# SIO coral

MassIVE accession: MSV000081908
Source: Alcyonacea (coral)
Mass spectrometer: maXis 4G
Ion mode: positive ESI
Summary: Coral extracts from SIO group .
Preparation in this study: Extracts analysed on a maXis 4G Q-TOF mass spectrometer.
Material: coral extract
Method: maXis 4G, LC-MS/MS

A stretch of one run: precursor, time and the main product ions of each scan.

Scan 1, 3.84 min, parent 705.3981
{"x": [675.3796, 674.3874, 673.3740, 673.3115, 506.7557, 506.2600, 424.1320, 379.7635, 378.2141, 377.4656, 377.2142, 371.2084, 361.2127, 360.2082, 359.2026, 329.1905, 329.1638, 302.1615, 301.1606, 293.0711, 284.1543, 283.1508, 253.1399, 208.1009, 208.0768, 207.0976, 178.0880, 177.0878],
 "y": [48, 77, 256, 32, 53, 29, 32, 33, 83, 37, 338, 32, 49, 138, 500, 71, 26, 53, 91, 37, 51, 603, 79, 149, 44, 999, 145, 895]}

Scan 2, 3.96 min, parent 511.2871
{"x": [511.2869, 509.2717, 508.7842, 508.2791, 351.2525, 333.2343, 311.0554, 309.2375, 260.2133, 259.2034, 243.1200, 236.2032, 215.1770, 204.0943, 191.8482, 191.0174, 185.0450, 167.0215, 159.1192, 157.0405, 156.0370, 147.1182, 145.0219, 133.0924, 131.0002, 123.1472, 119.0846, 105.0600],
 "y": [999, 154, 52, 54, 42, 33, 24, 19, 23, 58, 25, 37, 24, 24, 22, 19, 20, 22, 24, 25, 20, 23, 26, 22, 22, 24, 35, 24]}

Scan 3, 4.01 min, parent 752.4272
{"x": [752.4191, 528.2449, 527.2515, 511.2869, 510.2852, 509.7831, 509.2837, 508.7779, 508.2794, 508.2118, 507.7644, 507.2510, 499.7545, 471.2857, 427.7590, 427.2605, 427.2321, 309.2441, 293.0485, 273.1393, 265.1356, 264.1292, 207.0935, 117.0700],
 "y": [45, 45, 60, 76, 164, 60, 144, 544, 999, 58, 53, 75, 67, 45, 55, 171, 45, 104, 58, 75, 56, 506, 49, 69]}

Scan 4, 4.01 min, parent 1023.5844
{"x": [537.2933, 536.2896, 535.5757, 535.2876, 535.1694, 531.3336, 528.7693, 520.7794, 520.7430, 520.2797, 514.2889, 513.2873, 512.2915, 511.2859, 508.2580, 506.3292, 331.1834, 301.1790, 300.0969, 282.1615, 281.1722, 280.1213, 276.1332, 264.1310, 242.1959, 217.1914, 173.1357, 161.1326],
 "y": [66, 301, 22, 999, 37, 35, 22, 27, 27, 34, 22, 48, 224, 607, 23, 43, 26, 21, 23, 22, 22, 22, 23, 36, 31, 35, 23, 38]}

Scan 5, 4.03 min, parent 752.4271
{"x": [752.4302, 735.4846, 529.2545, 528.2529, 527.2508, 512.7933, 512.2822, 511.2801, 510.2560, 509.7758, 509.2827, 508.7806, 508.7188, 508.2772, 508.1993, 507.2592, 428.2512, 427.7543, 427.2496, 351.1903, 309.2383, 265.1643, 265.1305, 264.2118, 264.1291, 219.0147, 156.0416, 147.1233],
 "y": [31, 40, 39, 30, 153, 39, 36, 28, 30, 60, 253, 589, 30, 999, 40, 52, 35, 28, 96, 25, 84, 39, 71, 42, 460, 41, 37, 32]}

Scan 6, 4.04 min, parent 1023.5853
{"x": [779.3586, 538.2745, 537.2912, 536.2894, 535.2844, 535.1627, 531.2731, 530.3372, 527.2272, 520.2795, 513.2859, 512.2899, 512.1912, 511.2862, 511.2088, 510.2621, 495.2384, 451.2381, 327.2500, 299.0681, 288.1066, 217.1908, 149.1304],
 "y": [44, 27, 102, 377, 999, 30, 52, 33, 31, 33, 56, 199, 39, 818, 34, 43, 49, 42, 50, 33, 42, 49, 27]}

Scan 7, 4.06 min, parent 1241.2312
{"x": [997.5919, 997.0787, 996.9961, 996.5863, 754.4349, 753.9182, 753.4315, 752.9279, 752.4271, 512.2761, 510.2813, 509.7802, 509.2802, 508.9013, 508.7800, 508.4530, 508.2780, 508.1984, 154.9937],
 "y": [49, 74, 24, 62, 29, 33, 114, 172, 255, 26, 21, 81, 194, 29, 597, 28, 999, 22, 26]}

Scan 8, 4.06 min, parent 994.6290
{"x": [752.9282, 752.4242, 527.2505, 512.2897, 511.2865, 509.2785, 508.7803, 508.2766, 507.3332, 506.3287, 489.3041, 471.2948, 328.2563, 327.2516, 309.2404, 264.1281, 236.2065, 235.2045, 217.1940, 151.1481],
 "y": [28, 34, 21, 58, 999, 52, 120, 174, 29, 109, 63, 42, 32, 214, 114, 132, 24, 167, 117, 22]}

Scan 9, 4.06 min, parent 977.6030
{"x": [633.3457, 489.3042, 472.2983, 471.2941, 329.2599, 328.2550, 327.2517, 310.2441, 309.2409, 253.2141, 236.2078, 235.2047, 218.1966, 217.1944, 175.1466, 162.1351, 161.1318, 151.1472, 147.1162, 137.1329, 135.1164, 133.1004, 127.1111, 123.1161, 121.1003, 113.0966, 109.0995, 95.0848],
 "y": [41, 53, 67, 197, 28, 187, 999, 94, 407, 27, 125, 743, 99, 414, 31, 26, 47, 66, 40, 56, 36, 45, 26, 29, 26, 25, 27, 31]}

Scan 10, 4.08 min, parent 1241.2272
{"x": [999.5717, 998.0875, 997.5809, 997.0765, 996.5789, 755.4464, 754.4357, 754.3702, 753.9385, 753.4283, 752.9260, 752.4293, 752.3003, 730.7502, 510.7650, 510.2720, 509.7836, 509.2812, 509.1992, 508.7805, 508.2786, 428.2612],
 "y": [46, 38, 28, 67, 92, 38, 39, 35, 28, 122, 218, 229, 53, 36, 55, 66, 55, 217, 31, 467, 999, 43]}

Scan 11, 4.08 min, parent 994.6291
{"x": [753.4206, 752.9255, 752.4239, 512.2917, 511.2863, 509.2807, 508.7796, 508.2784, 507.3314, 506.3316, 490.3045, 489.3040, 471.2903, 328.2532, 327.2511, 310.2433, 309.2398, 264.1290, 236.2076, 235.2046, 218.1978, 217.1946, 137.1331, 135.1150],
 "y": [22, 29, 22, 56, 999, 50, 129, 201, 27, 102, 25, 43, 31, 39, 192, 23, 51, 104, 37, 136, 24, 121, 39, 38]}

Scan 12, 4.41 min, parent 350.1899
{"x": [350.1904, 348.1720, 335.2483, 333.1715, 261.2214, 258.1284, 256.1114, 246.1252, 245.1149, 245.0718, 244.1073, 230.0996, 218.0978, 205.0942, 177.1603, 173.1411, 168.0835, 143.0762, 117.0685, 109.1006, 107.0851, 91.0507],
 "y": [999, 53, 57, 106, 88, 81, 59, 59, 83, 49, 61, 90, 61, 71, 96, 71, 67, 61, 53, 67, 69, 59]}
